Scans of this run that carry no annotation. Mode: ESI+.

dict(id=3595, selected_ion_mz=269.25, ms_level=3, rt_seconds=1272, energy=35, peak_mz=[213.1000, 212.0524, 253.1489], I=[1000, 287, 38])

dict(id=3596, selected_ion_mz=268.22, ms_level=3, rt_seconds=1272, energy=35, peak_mz=[212.0680, 213.1532, 119.9579, 253.2572], I=[1000, 281, 42, 39])

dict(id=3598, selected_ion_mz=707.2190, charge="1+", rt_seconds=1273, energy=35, peak_mz=[365.1351], I=[1000])

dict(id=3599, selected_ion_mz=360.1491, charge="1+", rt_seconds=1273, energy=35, peak_mz=[342.9490, 324.7745, 341.9943], I=[1000, 96, 34])

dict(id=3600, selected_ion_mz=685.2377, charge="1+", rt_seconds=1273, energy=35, peak_mz=[666.8253, 430.3558, 523.0205, 342.8701, 667.5564, 486.7057, 504.6990, 325.3998, 429.7437], I=[1000, 709, 530, 488, 426, 377, 293, 215, 196])

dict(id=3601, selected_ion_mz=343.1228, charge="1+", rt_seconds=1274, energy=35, peak_mz=[324.8591, 163.0348, 180.9265], I=[1000, 74, 52])

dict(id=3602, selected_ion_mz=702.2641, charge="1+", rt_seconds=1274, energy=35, peak_mz=[538.0536], I=[1000])

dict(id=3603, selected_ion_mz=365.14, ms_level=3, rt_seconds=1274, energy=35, peak_mz=[305.2182, 347.1788, 202.9896, 184.7457], I=[1000, 461, 57, 47])

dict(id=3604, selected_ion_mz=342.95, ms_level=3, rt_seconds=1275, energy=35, peak_mz=[163.0169], I=[1000])

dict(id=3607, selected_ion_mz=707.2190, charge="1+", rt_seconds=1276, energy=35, peak_mz=[365.1910], I=[1000])

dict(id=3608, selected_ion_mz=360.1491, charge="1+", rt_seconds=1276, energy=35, peak_mz=[342.9634, 324.8206], I=[1000, 31])

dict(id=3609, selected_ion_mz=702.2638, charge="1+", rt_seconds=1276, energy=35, peak_mz=[622.0900], I=[1000])

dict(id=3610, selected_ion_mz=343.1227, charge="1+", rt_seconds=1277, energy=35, peak_mz=[324.8612, 162.8316], I=[1000, 119])

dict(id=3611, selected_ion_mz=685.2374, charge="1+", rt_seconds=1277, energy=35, peak_mz=[624.3954, 606.2816], I=[1000, 170])

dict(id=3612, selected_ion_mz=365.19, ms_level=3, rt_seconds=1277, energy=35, peak_mz=[347.0933, 305.1431, 269.1232, 202.8588, 245.3666, 317.1390, 201.0052], I=[1000, 805, 102, 89, 81, 64, 36])

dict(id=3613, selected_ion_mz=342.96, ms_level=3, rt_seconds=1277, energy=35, peak_mz=[162.7070], I=[1000])

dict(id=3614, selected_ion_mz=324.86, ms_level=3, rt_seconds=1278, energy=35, peak_mz=[180.9286], I=[1000])

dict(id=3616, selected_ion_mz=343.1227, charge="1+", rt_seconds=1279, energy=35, peak_mz=[324.9681, 180.7805, 306.7959, 288.9352, 308.2727], I=[1000, 147, 67, 51, 34])

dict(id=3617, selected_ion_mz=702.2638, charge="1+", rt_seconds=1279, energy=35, peak_mz=[480.2808, 670.2241], I=[1000, 500])

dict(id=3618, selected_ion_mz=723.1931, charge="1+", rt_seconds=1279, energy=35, peak_mz=[380.9941, 701.2693, 655.0515, 323.1010], I=[1000, 701, 356, 79])

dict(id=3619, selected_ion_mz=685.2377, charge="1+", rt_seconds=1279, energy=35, peak_mz=[343.1741, 504.8547, 587.2549, 666.7333, 615.7996], I=[1000, 697, 681, 431, 340])

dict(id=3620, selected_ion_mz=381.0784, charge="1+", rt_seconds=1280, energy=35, peak_mz=[361.1378, 362.8227, 215.1530, 246.9642], I=[1000, 979, 902, 778])

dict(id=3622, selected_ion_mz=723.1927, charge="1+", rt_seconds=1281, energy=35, peak_mz=[381.1490, 625.3970, 709.4134, 484.3377, 646.3732, 507.3900, 703.5416], I=[1000, 845, 566, 426, 336, 324, 182])

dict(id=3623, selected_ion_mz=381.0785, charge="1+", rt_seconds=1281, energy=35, peak_mz=[363.0497, 335.1123, 319.7360, 344.8628, 205.8423, 330.9930], I=[1000, 462, 414, 366, 350, 302])

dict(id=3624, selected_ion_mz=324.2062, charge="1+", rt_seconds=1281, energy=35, peak_mz=[268.1815, 212.2128], I=[1000, 41])

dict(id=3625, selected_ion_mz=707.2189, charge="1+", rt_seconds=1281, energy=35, peak_mz=[365.0989, 366.2788, 648.8419, 373.7086], I=[1000, 942, 67, 45])

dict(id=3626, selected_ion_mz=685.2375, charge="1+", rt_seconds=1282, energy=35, peak_mz=[331.2264], I=[1000])

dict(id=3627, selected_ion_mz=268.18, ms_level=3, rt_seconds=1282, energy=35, peak_mz=[212.1062, 252.1835], I=[1000, 62])

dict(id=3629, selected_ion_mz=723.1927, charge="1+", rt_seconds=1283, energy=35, peak_mz=[381.2943], I=[1000])

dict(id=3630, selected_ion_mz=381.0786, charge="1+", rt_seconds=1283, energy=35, peak_mz=[363.1760, 371.7784, 179.8848, 322.0208], I=[1000, 774, 544, 509])

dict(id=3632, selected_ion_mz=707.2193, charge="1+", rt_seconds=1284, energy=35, peak_mz=[366.0591, 365.1855], I=[1000, 138])

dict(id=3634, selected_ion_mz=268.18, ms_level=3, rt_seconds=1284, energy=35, peak_mz=[212.1542, 252.0669], I=[1000, 55])

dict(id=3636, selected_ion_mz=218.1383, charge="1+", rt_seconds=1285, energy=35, peak_mz=[159.0540, 84.9102, 143.9722], I=[1000, 387, 34])

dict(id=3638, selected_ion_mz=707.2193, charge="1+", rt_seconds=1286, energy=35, peak_mz=[365.2452, 366.2519, 661.2891, 348.0256, 565.8676], I=[1000, 836, 176, 36, 31])

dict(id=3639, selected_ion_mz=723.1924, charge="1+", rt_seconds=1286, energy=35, peak_mz=[628.3030, 713.5085], I=[1000, 89])

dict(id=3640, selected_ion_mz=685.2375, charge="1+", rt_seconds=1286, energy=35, peak_mz=[307.2202, 344.0446, 607.7455, 668.2228, 675.9020, 487.8535], I=[1000, 426, 297, 249, 239, 239])

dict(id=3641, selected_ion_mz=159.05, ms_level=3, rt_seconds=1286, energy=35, peak_mz=[84.9228], I=[1000])

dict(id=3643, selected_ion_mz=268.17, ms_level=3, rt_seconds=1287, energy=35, peak_mz=[212.0469, 252.2112], I=[1000, 71])

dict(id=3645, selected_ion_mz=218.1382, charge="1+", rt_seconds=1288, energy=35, peak_mz=[158.9611, 84.8976, 144.0096], I=[1000, 376, 31])

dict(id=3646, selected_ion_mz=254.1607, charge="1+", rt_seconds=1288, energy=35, peak_mz=[195.0348, 194.0863, 237.1312, 220.0493, 212.1485], I=[1000, 736, 592, 52, 39])

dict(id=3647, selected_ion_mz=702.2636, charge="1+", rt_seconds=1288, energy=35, peak_mz=[685.5193, 686.2580], I=[1000, 612])

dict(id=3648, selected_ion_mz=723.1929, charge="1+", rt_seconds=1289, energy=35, peak_mz=[532.5651, 664.6390, 465.5103], I=[1000, 890, 441])

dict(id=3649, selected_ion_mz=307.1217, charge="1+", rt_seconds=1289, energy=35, peak_mz=[164.0263, 144.0073, 289.1881, 121.9603], I=[1000, 131, 36, 33])

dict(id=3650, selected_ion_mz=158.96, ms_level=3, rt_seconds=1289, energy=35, peak_mz=[84.8496, 140.7996], I=[1000, 33])

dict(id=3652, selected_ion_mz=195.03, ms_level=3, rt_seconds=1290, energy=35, peak_mz=[167.1774, 125.0145, 166.3225, 98.0037, 69.8848], I=[1000, 241, 160, 141, 36])

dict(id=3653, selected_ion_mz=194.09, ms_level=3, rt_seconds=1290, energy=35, peak_mz=[166.0935, 97.0714, 176.1706, 125.0312, 177.1140], I=[1000, 72, 68, 47, 34])

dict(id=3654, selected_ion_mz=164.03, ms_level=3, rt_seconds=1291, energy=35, peak_mz=[122.0135, 80.7785], I=[1000, 35])

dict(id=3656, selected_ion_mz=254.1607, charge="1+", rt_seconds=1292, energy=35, peak_mz=[195.1420, 194.1599, 237.1474, 220.0989, 212.1620], I=[1000, 820, 530, 44, 38])

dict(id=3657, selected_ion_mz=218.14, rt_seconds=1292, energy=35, peak_mz=[158.9993, 84.9541, 143.9749], I=[1000, 344, 41])

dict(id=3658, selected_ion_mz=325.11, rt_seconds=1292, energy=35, peak_mz=[269.2646, 268.1427, 288.8793], I=[1000, 852, 112])

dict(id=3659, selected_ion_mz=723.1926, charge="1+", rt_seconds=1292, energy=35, peak_mz=[381.9650, 381.3390], I=[1000, 724])

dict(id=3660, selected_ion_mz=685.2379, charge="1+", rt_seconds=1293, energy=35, peak_mz=[588.0624], I=[1000])

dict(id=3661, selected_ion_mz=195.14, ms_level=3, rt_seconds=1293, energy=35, peak_mz=[167.1440, 124.9138, 97.9919], I=[1000, 172, 90])

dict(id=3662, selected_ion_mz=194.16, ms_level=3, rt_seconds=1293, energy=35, peak_mz=[166.0670, 167.1591, 97.0144, 69.9721, 125.0401], I=[1000, 69, 64, 55, 44])

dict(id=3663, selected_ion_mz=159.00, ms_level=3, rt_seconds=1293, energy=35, peak_mz=[84.9247], I=[1000])

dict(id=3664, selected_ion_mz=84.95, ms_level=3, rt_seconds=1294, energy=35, peak_mz=[56.8261], I=[1000])

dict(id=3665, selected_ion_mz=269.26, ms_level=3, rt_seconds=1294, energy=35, peak_mz=[213.1305, 212.0859, 252.9059], I=[1000, 347, 61])

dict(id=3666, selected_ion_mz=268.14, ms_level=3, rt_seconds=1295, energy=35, peak_mz=[212.1265, 252.0668, 183.9617, 166.1735, 158.8143, 213.0947], I=[1000, 176, 59, 55, 39, 34])

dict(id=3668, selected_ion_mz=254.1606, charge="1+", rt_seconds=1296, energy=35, peak_mz=[195.0471, 194.1027, 237.0993, 212.2015, 220.0560], I=[1000, 644, 466, 58, 52])

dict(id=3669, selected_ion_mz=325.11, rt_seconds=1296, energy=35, peak_mz=[269.1886, 268.1474, 288.9646], I=[1000, 556, 82])

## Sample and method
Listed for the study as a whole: food metagenome, blank sample
Instrument: LTQ-FT (Thermo Fisher Scientific)
Sample: organism: food metagenome; food: Liquid milk
Project: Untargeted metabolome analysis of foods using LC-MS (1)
